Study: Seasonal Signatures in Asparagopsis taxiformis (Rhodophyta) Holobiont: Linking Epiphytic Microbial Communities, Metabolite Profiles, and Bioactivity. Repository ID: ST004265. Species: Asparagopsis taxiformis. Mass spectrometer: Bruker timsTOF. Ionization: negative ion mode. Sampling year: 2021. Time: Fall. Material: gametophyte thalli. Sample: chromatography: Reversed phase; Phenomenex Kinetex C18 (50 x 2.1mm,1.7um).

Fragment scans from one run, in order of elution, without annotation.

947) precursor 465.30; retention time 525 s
389.25,18
405.28,2
407.27,52
465.30,100

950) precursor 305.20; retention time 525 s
143.08,9
161.10,9
219.09,100
220.09,21
289.16,79
290.17,15
305.20,25

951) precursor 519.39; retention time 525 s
473.38,100

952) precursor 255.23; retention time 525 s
255.23,100

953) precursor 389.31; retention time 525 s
329.29,100

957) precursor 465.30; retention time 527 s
126.91,2
152.97,2
389.26,15
405.29,2
407.23,2
407.27,37
465.31,100

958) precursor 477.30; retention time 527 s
477.30,100
477.36,23

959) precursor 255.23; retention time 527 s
196.93,17
255.23,100

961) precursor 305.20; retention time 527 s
126.90,12
168.12,10
219.09,100
220.09,23
243.18,11
289.17,92
305.20,39

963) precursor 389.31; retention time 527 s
329.29,100

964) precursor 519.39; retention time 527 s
473.38,100

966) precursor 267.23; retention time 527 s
206.17,21
267.23,100

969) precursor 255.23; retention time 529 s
255.23,100

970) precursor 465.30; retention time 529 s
389.26,34
407.27,100
408.27,5
463.35,4
465.30,95

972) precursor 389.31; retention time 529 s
329.29,100

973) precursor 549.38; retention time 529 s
146.06,9
195.14,8
229.18,100
230.18,13
309.14,10
319.19,38
333.21,9
533.35,16

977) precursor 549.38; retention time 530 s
229.18,100
319.20,71
320.19,54

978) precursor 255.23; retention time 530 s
255.22,14
255.23,100

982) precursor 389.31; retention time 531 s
368.16,97
389.30,100

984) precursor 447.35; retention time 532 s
126.91,33
225.01,35
363.18,60
429.34,71
433.26,40
447.34,100
447.36,28

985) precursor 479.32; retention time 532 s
477.28,3
477.30,7
479.32,100

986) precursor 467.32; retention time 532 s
152.97,3
389.26,51
390.26,12
391.23,3
407.27,100
408.27,14
409.26,3
467.32,14

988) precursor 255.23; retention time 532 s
208.84,11
255.23,100

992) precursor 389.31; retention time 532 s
329.29,100
356.29,60

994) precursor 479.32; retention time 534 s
432.16,1
477.31,1
477.36,1
479.32,100
479.36,1

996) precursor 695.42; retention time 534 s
126.91,9
161.08,100
253.09,4
255.23,67
256.24,14
397.17,22
398.18,3
491.32,3
635.39,3
635.41,3

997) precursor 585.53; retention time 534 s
255.23,100
256.24,11
257.24,1

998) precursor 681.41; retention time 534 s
126.91,100
161.08,28
253.09,16
255.23,55
351.29,19
397.18,27

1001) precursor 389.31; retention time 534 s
329.29,100

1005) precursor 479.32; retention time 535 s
126.91,1
428.09,1
477.31,1
477.36,1
479.32,100

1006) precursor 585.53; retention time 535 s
255.23,100
256.24,14
257.24,1

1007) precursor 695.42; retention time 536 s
126.91,4
161.08,100
162.09,15
179.09,6
235.08,5
255.23,58
256.24,10
397.17,7
491.32,5
635.39,6

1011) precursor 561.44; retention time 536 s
156.97,3
229.18,2
255.23,100
256.24,10
257.24,4
305.19,4
479.33,3

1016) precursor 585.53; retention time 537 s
255.23,100
256.24,13

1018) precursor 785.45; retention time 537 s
126.90,3
532.37,4
785.45,100

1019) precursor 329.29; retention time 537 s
256.46,3
311.28,8
313.26,8
314.25,3
329.29,100

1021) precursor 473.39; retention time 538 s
126.90,23
473.38,100

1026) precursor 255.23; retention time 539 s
255.23,100
255.26,1

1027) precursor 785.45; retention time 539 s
784.29,2
785.45,100
785.65,2

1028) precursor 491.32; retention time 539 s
255.24,9
491.32,100
491.35,13

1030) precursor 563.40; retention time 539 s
229.18,70
243.19,14
244.20,9
255.23,100
256.24,50
257.24,13
319.19,11
333.21,22
563.40,17
563.42,11

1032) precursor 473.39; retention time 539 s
459.96,17
473.39,100

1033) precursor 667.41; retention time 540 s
409.26,18
667.41,100

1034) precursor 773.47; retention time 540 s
126.90,100
492.33,15
773.47,66

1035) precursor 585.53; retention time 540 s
255.23,100
256.24,15
257.24,1

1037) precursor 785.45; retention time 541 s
785.45,100
785.51,2

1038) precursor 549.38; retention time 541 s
113.90,2
172.84,2
215.17,6
229.16,2
229.18,100
230.19,17
243.19,4
319.20,9
321.20,2
549.38,7

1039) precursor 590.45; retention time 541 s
255.23,13
257.24,6
350.24,8
590.45,100

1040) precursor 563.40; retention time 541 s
229.18,100
230.19,32
243.20,82
255.20,24
255.23,98
256.24,41
319.19,51
333.21,56
334.22,28
563.40,35

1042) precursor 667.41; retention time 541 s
126.91,20
667.41,100

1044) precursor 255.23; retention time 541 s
123.14,1
184.00,1
237.22,1
255.23,100

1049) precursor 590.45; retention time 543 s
126.91,9
256.23,15
257.24,7
528.32,8
590.44,100

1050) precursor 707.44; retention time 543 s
126.90,39
173.08,19
255.23,16
382.63,15
707.44,100

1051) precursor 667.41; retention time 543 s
667.41,100

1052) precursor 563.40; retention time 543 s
126.91,20
229.18,82
243.20,100
244.20,39
255.23,72
256.24,13
319.19,30
333.21,27
529.39,16
563.40,26

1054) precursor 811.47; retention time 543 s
126.90,32
479.31,15
480.32,16
710.51,14
811.47,100

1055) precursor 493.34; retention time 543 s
363.18,13
433.26,15
493.34,100

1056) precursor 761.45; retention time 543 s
126.90,11
726.45,8
761.45,100
761.49,8

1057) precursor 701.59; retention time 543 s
312.10,6
312.29,16
516.29,12
517.28,10
641.57,100
642.55,6
642.58,45
642.62,6
643.58,15

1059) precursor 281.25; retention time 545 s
281.25,100

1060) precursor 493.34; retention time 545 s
363.19,8
386.77,4
433.26,4
435.29,3
493.34,100

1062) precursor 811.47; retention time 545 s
126.90,43
811.47,100

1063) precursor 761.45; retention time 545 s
761.45,100

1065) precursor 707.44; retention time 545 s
126.90,19
126.91,25
255.23,54
336.96,17
707.44,100

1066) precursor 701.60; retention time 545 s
126.90,18
199.13,5
264.99,8
312.29,5
575.40,6
641.57,100
642.58,39
643.57,11

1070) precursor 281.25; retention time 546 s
281.17,1
281.23,1
281.25,100
281.69,1

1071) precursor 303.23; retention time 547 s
187.02,4
251.15,4
256.24,9
303.23,100

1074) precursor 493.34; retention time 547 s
126.90,6
363.18,14
433.26,12
493.31,12
493.34,100

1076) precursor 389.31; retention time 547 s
329.29,100

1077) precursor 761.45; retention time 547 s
126.91,11
216.83,9
225.01,15
761.46,100

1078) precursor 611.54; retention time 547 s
281.25,100
282.25,17
283.26,2
533.35,2
534.36,1

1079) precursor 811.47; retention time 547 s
126.91,28
225.00,12
479.32,18
811.47,100

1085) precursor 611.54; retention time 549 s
281.25,100
282.25,18
283.25,3
533.35,1

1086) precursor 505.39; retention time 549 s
505.39,100

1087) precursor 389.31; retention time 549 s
329.28,90
367.79,100

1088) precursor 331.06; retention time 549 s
126.91,100
283.25,17
311.27,14
312.28,15
313.26,23
329.29,92
331.06,79
331.29,30

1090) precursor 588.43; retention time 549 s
112.99,12
255.23,36
256.24,23
257.24,7
281.25,100
282.25,8
588.43,51

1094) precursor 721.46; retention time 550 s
721.46,100

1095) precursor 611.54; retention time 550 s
126.91,1
281.25,100
282.25,18
283.27,1
533.35,2

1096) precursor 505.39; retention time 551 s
461.36,10
505.36,7
505.39,100

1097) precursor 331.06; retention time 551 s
126.90,59
313.26,16
329.29,100
331.03,16
331.06,96
331.27,18
331.29,26
331.29,29

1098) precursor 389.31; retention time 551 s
329.28,100

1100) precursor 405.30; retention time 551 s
389.26,100
405.30,95

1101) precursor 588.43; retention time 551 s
112.99,12
255.23,22
255.24,43
256.24,61
257.24,15
281.25,100
282.25,24
533.35,20
534.35,13
588.43,87

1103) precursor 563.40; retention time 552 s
229.18,99
230.18,5
243.20,100
244.20,18
255.23,6
281.25,10
319.20,11
333.21,10
349.21,6
563.40,29

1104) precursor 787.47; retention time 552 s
126.56,2
126.90,6
225.01,2
531.37,3
743.91,2
785.44,5
785.46,4
785.65,3
785.67,3
787.47,100

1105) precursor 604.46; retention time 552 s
126.91,22
602.45,5
604.43,30
604.46,100

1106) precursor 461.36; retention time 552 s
399.36,24
443.35,92
444.36,12
461.37,100

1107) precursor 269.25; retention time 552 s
269.25,100

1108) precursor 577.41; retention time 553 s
227.20,12
243.20,100
257.21,17
258.22,20
319.20,16
323.16,15
333.21,31
349.21,24
350.21,14
577.42,37

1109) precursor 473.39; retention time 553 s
473.30,22
473.39,100

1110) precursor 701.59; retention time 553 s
126.91,5
143.11,4
312.29,15
516.29,5
588.25,4
641.57,100
642.57,35
643.57,12
655.41,15
656.43,7

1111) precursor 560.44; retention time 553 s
126.90,28
133.50,16
229.18,54
243.19,42
255.23,26
281.23,17
319.20,32
560.44,100

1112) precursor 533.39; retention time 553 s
126.91,81
213.19,19
214.19,8
238.10,8
319.19,17
320.20,8
329.29,7
473.38,100
474.39,45
533.39,12

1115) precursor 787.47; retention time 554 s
164.99,2
785.45,2
785.68,2
787.47,100
787.52,2

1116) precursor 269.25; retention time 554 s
235.04,3
269.25,100

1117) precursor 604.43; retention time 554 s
126.91,29
604.43,100
604.46,80

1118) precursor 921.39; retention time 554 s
126.90,22
281.25,12
282.25,6
449.29,7
793.48,10
891.45,6
921.31,8
921.39,100

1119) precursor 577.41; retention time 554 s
229.18,23
242.99,11
243.20,100
244.20,28
257.21,27
319.20,21
333.21,33
349.19,15
349.20,24
577.41,74

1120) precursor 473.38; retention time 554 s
473.36,15
473.39,100

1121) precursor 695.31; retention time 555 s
126.90,57
174.84,18
205.15,24
695.31,100

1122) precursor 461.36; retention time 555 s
346.23,22
405.34,21
443.35,100
444.36,31
461.36,59

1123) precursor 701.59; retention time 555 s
126.91,9
312.29,12
496.29,7
575.40,8
641.52,7
641.57,100
642.58,68
643.58,20
655.43,12
656.42,6

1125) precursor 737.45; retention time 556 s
225.01,1
737.38,1
737.45,100

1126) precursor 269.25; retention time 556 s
248.54,3
269.25,100

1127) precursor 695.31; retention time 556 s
126.90,57
161.08,30
179.06,19
695.32,100

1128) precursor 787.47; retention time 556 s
126.91,6
785.47,5
787.47,100

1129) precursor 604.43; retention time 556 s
126.91,41
270.25,13
602.44,10
604.37,8
604.43,100
604.46,48
604.49,9

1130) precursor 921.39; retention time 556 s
126.90,33
281.25,25
751.50,12
793.47,12
921.39,100

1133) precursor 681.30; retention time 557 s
126.90,100
353.31,16
681.31,17

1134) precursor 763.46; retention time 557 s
126.90,7
251.20,6
252.21,5
529.26,18
530.26,6
763.46,100

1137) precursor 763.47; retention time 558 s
126.91,4
127.08,1
153.00,1
225.01,1
251.20,1
329.29,1
437.21,1
509.24,1
529.26,4
763.47,100

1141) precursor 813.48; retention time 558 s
126.90,13
225.01,13
281.25,15
315.20,11
811.48,11
813.48,100

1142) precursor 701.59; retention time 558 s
126.91,5
312.29,7
575.40,7
641.57,100
641.63,4
642.58,55
643.57,9
655.43,8
656.43,6

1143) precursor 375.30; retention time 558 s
298.88,100

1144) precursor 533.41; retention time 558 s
126.90,64
473.38,100
474.39,42
475.38,8
533.35,7

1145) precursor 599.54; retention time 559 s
126.90,30
269.25,100
269.82,2
270.25,19
271.26,3
533.35,4
534.36,4
535.35,4

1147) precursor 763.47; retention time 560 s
121.03,1
126.90,1
251.21,1
301.22,1
516.02,1
529.25,1
529.26,1
530.26,1
746.65,1
763.47,100
